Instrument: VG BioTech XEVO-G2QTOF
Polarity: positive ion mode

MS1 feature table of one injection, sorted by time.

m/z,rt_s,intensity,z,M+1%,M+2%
113.061,421,1.6e2,-,-,-
127.038,421,1.4e2,-,-,-
158.958,421,4.9e2,-,-,-
112.518,421,2.0e2,-,-,-
153.126,421,1.8e2,-,-,-
90.502,421,1.3e2,-,-,-
527.185,421,3.0e2,-,-,-
223.991,421,1.4e2,-,-,-
223.060,422,2.2e2,-,-,-
183.134,422,1.9e2,-,-,-
186.981,422,1.8e2,-,-,-
143.037,422,1.5e2,-,-,-
163.038,423,5.2e2,-,-,-
405.277,423,2.6e2,-,-,-
295.222,423,1.9e2,-,-,-
223.166,423,1.2e2,-,-,-
130.049,424,2.5e2,-,-,-
586.286,424,2.4e2,-,-,-
423.287,424,2.1e2,-,-,-
424.288,424,1.3e2,-,-,-
214.090,424,2.1e2,-,-,-
102.012,424,2.0e2,-,-,-
224.166,424,1.9e2,-,-,-
579.183,424,2.8e2,-,-,-
139.987,424,2.5e2,-,-,-
579.232,424,1.5e2,-,-,-
199.168,424,1.5e2,-,-,-
559.244,424,1.4e2,-,-,-
184.984,424,4.1e2,-,-,-
558.249,424,2.5e2,-,-,-
521.253,424,2.3e2,-,-,-
143.040,424,2.1e2,-,-,-
169.978,424,2.0e2,-,-,-
188.957,424,1.4e2,-,-,-
167.145,424,1.3e2,-,-,-
91.503,425,2.2e2,-,-,-
182.984,425,1.4e2,-,-,-
147.117,425,1.4e2,-,-,-
113.018,425,1.2e2,-,-,-
648.217,425,2.1e2,-,-,-
